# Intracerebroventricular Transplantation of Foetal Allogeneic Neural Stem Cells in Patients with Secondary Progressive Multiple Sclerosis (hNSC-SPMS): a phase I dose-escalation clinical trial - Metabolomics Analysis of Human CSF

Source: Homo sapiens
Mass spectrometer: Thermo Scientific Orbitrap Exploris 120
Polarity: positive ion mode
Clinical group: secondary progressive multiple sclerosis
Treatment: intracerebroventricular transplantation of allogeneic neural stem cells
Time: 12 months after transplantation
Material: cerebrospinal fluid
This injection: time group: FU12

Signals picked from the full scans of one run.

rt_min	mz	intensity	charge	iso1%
0.60	151.0353	2.2e7	1	5
0.60	71.0291	1.7e7	1	1
0.60	83.0378	1.6e7	-	-
0.60	128.0194	1.0e7	1	13
0.60	110.0089	6.3e6	1	11
0.60	83.0385	6.1e6	-	-
0.60	241.9996	5.7e6	1	21
0.60	123.0405	4.1e6	1	5
0.60	265.0156	3.1e6	1	25
0.60	223.9890	2.1e6	1	5
0.60	100.0245	1.6e6	-	-
0.60	82.0140	1.2e6	1	8
0.60	84.0377	1.0e6	-	-
0.60	169.0458	8.6e5	1	10
0.61	92.0402	1.7e6	-	-
0.61	72.0278	1.6e6	-	-
0.61	71.5295	1.3e6	-	-
0.61	91.5425	9.9e5	-	-
0.61	91.0449	9.6e5	-	-
0.62	129.0201	1.2e6	1	9
0.62	147.1129	2.7e6	1	7
0.62	74.0964	9.3e5	-	-
0.63	318.9374	1.3e6	1	20
0.63	386.9249	9.2e5	1	30
0.63	454.9124	7.9e5	1	30
0.63	340.9319	3.8e6	1	14
0.63	204.9570	3.0e6	1	12
0.64	272.9445	6.9e6	1	11
0.64	408.9194	3.9e6	1	15
0.64	476.9069	3.0e6	1	18
0.64	612.8819	2.4e6	1	24
0.64	748.8568	1.9e6	1	31
0.64	816.8445	1.5e6	1	32
0.64	952.8194	7.9e5	1	29
0.64	425.2148	5.9e6	1	20
0.64	544.8945	2.8e6	1	21
0.64	680.8694	2.2e6	1	24
0.64	691.8666	1.4e6	1	25
0.64	884.8318	1.1e6	1	34
0.64	657.8729	1.1e6	1	66
0.64	929.8226	8.8e5	1	43
0.65	634.8765	1.8e7	1	10
0.65	702.8640	1.7e7	1	12
0.65	770.8514	1.3e7	1	11
0.65	838.8387	9.6e6	1	15
0.65	906.8264	6.8e6	1	15
0.65	668.8703	6.2e6	-	-
0.65	736.8577	5.9e6	1	13
0.65	804.8451	4.1e6	1	15
0.65	600.8828	3.1e6	-	-
0.65	872.8325	2.9e6	1	15
0.65	940.8199	1.9e6	-	-
0.65	353.2663	1.7e6	1	21
0.65	974.8139	1.6e6	-	-
0.65	725.8605	1.6e6	-	-
0.65	759.8540	1.5e6	-	-
0.65	737.3595	1.5e6	2	51
0.65	669.3719	1.4e6	-	-
0.65	827.8415	1.3e6	1	29
0.65	771.3531	1.2e6	2	122
0.65	703.3658	1.2e6	1	9
0.65	805.3466	1.2e6	2	50
0.65	676.8569	1.2e6	1	12
0.65	710.8508	1.2e6	1	18
0.65	744.8447	1.2e6	1	15
0.65	778.8382	1.1e6	-	-
0.65	839.3403	1.0e6	2	140
0.65	812.8322	1.0e6	-	-
0.65	635.3780	9.2e5	-	-
0.65	895.8289	8.7e5	2	59
0.65	907.3281	8.6e5	2	119
0.65	191.0767	8.2e5	-	-
0.65	226.9514	1.1e8	1	3
0.65	430.9138	3.0e7	1	7
0.65	362.9265	2.7e7	1	5
0.65	158.9641	2.3e7	1	2
0.65	498.9015	2.1e7	1	7
0.65	566.8889	1.9e7	1	9
0.65	294.9390	8.8e6	1	4
0.65	242.9255	4.2e6	-	-
0.65	446.8879	1.9e6	-	-
0.65	559.1317	1.5e6	1	41
0.65	378.9004	1.5e6	-	-
0.65	485.1128	1.2e6	1	36
0.65	514.8754	1.0e6	-	-
0.65	582.8629	1.0e6	-	-
0.65	633.1506	9.5e5	1	44
0.65	846.8255	9.0e5	-	-
0.65	270.9777	8.7e5	-	-
0.65	642.8633	8.5e5	-	-
0.65	650.8505	8.3e5	-	-
0.65	288.9222	8.2e5	-	-
0.66	90.9768	3.2e7	1	1
0.66	135.0030	1.0e6	-	-
0.66	352.8977	9.3e6	-	-
0.66	420.8851	8.0e6	-	-
0.66	410.8563	6.8e6	-	-
0.66	219.0828	4.7e6	-	-
0.66	412.8533	4.4e6	-	-
0.66	354.8947	3.0e6	-	-
0.66	470.8120	3.0e6	-	-
0.66	284.9102	2.6e6	-	-
0.66	197.1009	2.6e6	-	-
0.66	234.8938	9.2e5	-	-
0.66	216.9227	4.5e7	1	2
0.66	342.8688	5.2e6	-	-
0.66	400.8274	5.0e6	-	-
0.66	332.8400	4.1e6	-	-
0.66	274.8814	3.8e6	-	-
0.66	334.8371	3.8e6	-	-
0.66	460.7833	3.7e6	-	-
0.66	344.8659	3.4e6	-	-
0.66	518.7419	2.6e6	-	-
0.66	276.8784	2.5e6	-	-
0.66	232.8966	2.3e6	-	-
0.66	148.9353	1.5e6	-	-
0.66	189.1597	1.3e6	1	11
0.67	80.9479	2.6e7	-	-
0.67	206.8939	1.3e7	-	-
0.67	208.8909	8.5e6	-	-
0.67	264.8526	6.1e6	-	-
0.67	266.8496	5.7e6	-	-
0.67	324.8083	5.3e6	-	-
0.67	392.7958	5.3e6	-	-
0.67	390.7987	4.2e6	-	-
0.67	322.8112	3.8e6	-	-
0.67	450.7544	3.4e6	-	-
0.67	380.7699	3.4e6	-	-
0.67	384.7640	3.3e6	-	-
0.67	394.7927	2.5e6	-	-
0.67	448.7574	2.3e6	-	-
0.67	326.8053	2.2e6	-	-
0.67	452.7514	2.2e6	-	-
0.67	510.7101	1.8e6	-	-
0.67	268.8466	1.8e6	-	-
0.67	210.8880	1.4e6	-	-
0.67	222.8678	1.1e6	-	-
0.67	386.7610	1.1e6	-	-
0.67	82.9450	9.3e6	-	-
0.67	382.7669	5.7e6	-	-
0.67	440.7256	4.2e6	-	-
0.67	138.9065	3.6e6	-	-
0.67	442.7226	3.3e6	-	-
0.67	498.6843	2.7e6	-	-
0.67	96.9220	2.5e6	-	-
0.67	140.9035	2.4e6	-	-
0.67	500.6814	2.4e6	-	-
0.67	438.7285	2.0e6	-	-
0.67	558.6400	1.9e6	-	-
0.67	556.6429	1.6e6	-	-
0.67	200.8592	1.5e6	-	-
0.67	444.7196	1.4e6	-	-
0.67	616.5987	1.3e6	-	-
0.67	502.6784	1.3e6	-	-
0.67	560.6372	1.1e6	-	-
0.67	496.6872	9.9e5	-	-
0.67	188.1757	9.7e5	-	-
0.67	618.5957	9.1e5	-	-
0.68	256.8207	1.2e7	-	-
0.68	254.8237	9.1e6	-	-
0.68	169.0583	8.1e6	1	5
0.68	372.7380	6.5e6	-	-
0.68	191.0403	6.3e6	1	5
0.68	314.7794	5.9e6	-	-
0.68	432.6937	5.6e6	-	-
0.68	258.8178	5.6e6	-	-
0.68	430.6967	5.6e6	-	-
0.68	196.8651	5.4e6	-	-
0.68	374.7351	5.3e6	-	-
0.68	198.8621	4.6e6	-	-
0.68	175.1189	4.4e6	-	-
0.68	316.7765	4.2e6	-	-
0.68	312.7823	4.1e6	-	-
0.68	490.6525	3.6e6	-	-
0.68	370.7410	3.5e6	-	-
0.68	488.6554	3.2e6	-	-
0.68	434.6908	2.8e6	-	-
0.68	548.6111	2.5e6	-	-
0.68	428.6996	2.4e6	-	-
0.68	492.6496	2.2e6	-	-
0.68	376.7321	2.2e6	-	-
0.68	606.5699	2.0e6	-	-
0.68	546.6142	2.0e6	-	-
0.68	550.6082	1.8e6	-	-
0.68	782.4428	1.8e6	-	-
0.68	608.5671	1.7e6	-	-
0.68	780.4457	1.4e6	-	-
0.68	604.5730	1.3e6	-	-
0.68	248.9989	1.3e6	-	-
0.68	784.4398	1.3e6	-	-
0.68	486.6584	1.3e6	-	-
0.68	318.7735	1.3e6	-	-
0.68	260.8148	1.2e6	-	-
0.68	188.1393	1.1e6	-	-
0.68	388.7120	1.1e6	-	-
0.68	306.9576	1.0e6	-	-
0.68	448.6677	1.0e6	-	-
0.68	446.6707	9.8e5	-	-
0.68	664.5287	9.4e5	-	-
0.68	364.9162	9.2e5	-	-
0.68	366.9132	9.2e5	-	-
0.68	610.5639	9.1e5	-	-
0.68	272.7947	8.9e5	-	-
0.68	390.7091	8.7e5	-	-
0.68	436.6879	8.3e5	-	-
0.68	552.6053	8.3e5	-	-
0.68	494.6466	7.9e5	-	-
0.68	203.0525	6.2e7	1	7
0.68	104.1071	2.2e7	1	5
0.68	147.0764	1.6e7	-	-
0.68	205.0681	6.3e6	1	7
0.68	130.0499	4.2e6	-	-
0.68	318.9699	4.1e6	1	6
0.68	383.1160	4.1e6	1	14
0.68	494.8429	3.7e6	1	6
0.68	376.9285	2.8e6	1	7
0.68	175.0576	2.5e6	-	-
0.68	492.8459	2.3e6	-	-
0.68	219.0265	2.3e6	-	-
0.68	120.0656	1.6e6	-	-
0.68	140.0682	1.2e6	-	-
0.68	164.0294	1.1e6	-	-
0.68	552.8016	1.0e6	-	-
0.68	670.7161	1.0e6	-	-
0.68	668.7190	9.8e5	-	-
0.68	610.7601	9.2e5	-	-
0.68	380.9226	9.0e5	-	-
0.68	90.0551	8.8e5	-	-
0.68	498.8368	8.2e5	-	-
0.69	162.1124	4.9e7	1	8
0.69	188.1029	1.5e6	-	-
0.69	114.0663	3.7e7	1	4
0.69	227.1250	1.7e7	1	8
0.69	74.0601	1.5e7	1	2
0.69	136.0482	4.7e6	-	-
0.69	249.1070	1.4e6	-	-
0.70	132.0768	1.9e7	1	4
0.70	154.0587	2.2e6	-	-
0.70	181.0083	1.6e6	-	-
0.70	249.1557	9.3e5	-	-
0.70	121.0721	7.2e6	-	-
0.71	204.1229	3.9e7	1	10
0.71	229.1546	5.9e6	1	12
0.71	160.1332	3.6e6	1	8
0.71	241.1546	3.4e6	1	14
0.71	144.1019	2.8e6	-	-
0.71	405.0265	2.2e6	-	-
0.71	451.0071	2.1e6	-	-
0.71	247.0424	1.9e6	-	-
0.71	230.1862	1.2e6	-	-
0.71	282.1196	9.7e5	-	-
0.71	247.0924	8.7e5	-	-
0.71	267.0587	8.3e5	-	-
0.71	212.1029	8.1e5	-	-
0.71	215.0161	2.9e7	1	7
0.71	132.1019	1.9e7	1	7
0.71	118.0864	1.7e7	1	5
0.71	169.0356	1.3e7	1	5
0.71	236.9981	1.2e7	1	6
0.71	182.0811	6.0e6	1	9
0.71	327.0799	4.3e6	1	14
0.71	130.0500	3.8e6	1	5
0.71	305.0979	3.3e6	1	11
0.71	86.0966	2.6e6	-	-
0.71	150.0583	2.2e6	-	-
0.71	218.1386	1.9e6	-	-
0.71	262.1284	1.8e6	-	-
0.71	261.0580	1.5e6	1	8
0.71	72.0807	1.4e6	-	-
0.71	158.1175	1.2e6	-	-
0.71	165.0546	1.1e6	-	-
0.71	232.1543	8.8e5	-	-
0.71	148.0604	8.5e5	-	-
0.71	159.0277	7.9e5	-	-
0.71	166.0862	5.8e6	1	9
0.72	74.0964	2.0e6	-	-
0.72	80.9479	1.6e6	-	-
0.80	172.9563	9.7e5	1	4
0.88	172.9770	1.6e6	1	5
0.89	204.1230	7.9e5	1	8
0.90	169.0356	6.0e6	1	6
0.90	150.0584	2.7e6	1	5
0.91	215.0161	3.3e7	1	7
0.91	287.9801	3.6e6	1	8
0.91	210.0608	2.9e6	1	6
0.91	438.9808	2.4e6	-	-
0.91	437.9729	2.1e6	-	-
0.91	129.0184	1.4e6	-	-
0.91	137.0459	1.1e6	-	-
0.91	335.9775	8.9e5	1	8
0.91	407.0433	8.7e5	-	-
0.91	166.0533	8.1e5	-	-
0.91	153.0407	1.4e6	1	9
0.91	242.9825	1.2e6	1	8
0.92	182.0811	8.7e6	1	9
0.92	130.0500	2.6e6	1	5
0.92	165.0546	1.7e6	1	9
0.92	331.2844	1.6e6	-	-
0.92	145.0496	8.0e5	1	7
0.94	305.0980	1.4e6	1	11
0.96	172.9770	1.5e6	1	5
1.00	132.1020	9.7e6	1	7
1.00	86.0966	1.3e6	1	3
1.00	371.1013	1.8e6	-	-
1.10	90.5260	8.4e5	-	-
1.14	232.9801	8.6e5	1	5
1.14	99.5124	2.2e6	-	-
1.24	100.5101	9.1e5	-	-
1.27	463.1309	8.6e5	-	-
1.46	166.0862	4.4e6	-	-
1.47	141.9586	1.1e6	-	-
1.49	90.5260	8.8e5	-	-
1.70	158.9613	4.0e6	1	3
1.71	186.9562	1.4e6	1	3
1.74	384.1152	1.5e6	1	14
1.77	185.1284	4.7e6	1	9
1.77	207.1104	3.1e6	1	10
1.78	205.0972	1.8e7	1	12
1.78	188.0706	1.5e7	1	12
1.79	181.0720	4.7e7	1	8
1.79	95.0606	2.9e6	1	4
1.79	155.0464	1.2e6	2	14
1.79	193.0947	1.5e8	1	9
1.79	171.1128	7.3e7	1	9
1.79	154.0863	5.6e7	1	9
1.79	126.0915	4.4e7	1	8
1.79	198.0724	1.3e7	2	19
1.79	363.2004	6.4e6	1	15
1.79	142.5383	5.4e6	-	-
1.79	403.2327	4.9e6	1	23
1.79	283.1252	4.8e6	-	-
1.79	284.1253	2.0e6	-	-
1.79	133.5330	1.9e6	-	-
1.79	199.0726	1.8e6	2	20
1.79	271.0376	1.5e6	1	7
1.79	316.0353	1.5e6	-	-
1.79	288.0404	1.4e6	1	11
1.79	220.5713	1.3e6	2	24
1.79	209.0687	1.1e6	1	7
1.79	202.0695	1.0e6	-	-
1.79	194.0921	9.5e5	-	-
1.80	246.1700	1.3e6	-	-
1.80	74.0965	3.3e6	1	3
1.80	158.1176	1.4e6	-	-
1.81	130.1591	2.4e6	1	10
1.81	891.5130	9.5e5	-	-
1.81	835.8566	9.4e5	1	22
1.81	891.5800	8.5e5	-	-
1.81	835.7943	8.0e5	-	-
1.81	955.2638	7.9e5	-	-
1.83	241.2036	1.8e6	-	-
1.83	195.0876	5.8e7	1	8
1.83	197.1284	8.4e5	-	-
1.83	196.0849	8.2e5	-	-
1.84	172.0968	9.4e6	1	9
1.84	126.0915	2.0e6	1	7
1.84	194.0789	1.6e6	-	-
1.84	74.0965	1.9e6	-	-
1.84	202.0475	9.2e5	-	-
1.85	156.1019	1.6e6	-	-
1.85	180.1019	1.1e6	-	-
1.86	146.0601	1.4e6	-	-
1.87	211.1441	5.4e6	1	12
1.88	171.0992	3.0e6	1	7
1.89	98.5122	1.1e7	-	-
1.89	89.5069	6.2e6	-	-
1.89	113.9638	2.2e6	-	-
1.89	99.5124	9.5e5	-	-
1.91	246.2428	1.1e6	-	-
1.93	109.0226	8.2e5	-	-
1.93	110.0202	1.2e7	-	-
1.93	112.0181	1.2e6	-	-
1.93	110.5218	1.1e6	-	-
1.93	111.0204	3.0e6	-	-
1.94	167.0554	7.2e6	1	4
1.94	149.0449	5.6e6	1	4
1.94	182.9851	4.8e6	1	5
1.94	190.0714	3.4e6	1	6
1.94	141.9586	2.1e6	-	-
1.94	154.9902	2.4e6	-	-
1.95	163.1329	1.1e6	1	10
1.96	185.1148	5.3e6	1	9
1.98	114.0735	1.3e7	1	5
1.98	425.2148	1.8e6	-	-
1.98	274.2741	7.0e6	1	17
1.99	144.9822	1.1e7	1	4
1.99	318.3003	2.0e6	1	20
2.00	405.2847	8.4e5	1	23
2.01	226.1802	9.1e5	-	-
2.01	427.2667	6.5e6	1	24
2.01	300.2897	3.7e6	1	21
2.01	387.2742	1.0e6	1	20
2.05	213.1097	9.7e5	1	9
2.06	227.1642	1.1e6	-	-
2.06	295.2268	1.8e6	1	18
2.07	228.2686	9.3e5	1	19
2.07	353.2299	4.6e6	1	19
2.07	331.2480	3.8e6	1	20
2.07	299.1102	2.4e6	1	13
2.07	313.2374	8.4e5	1	20
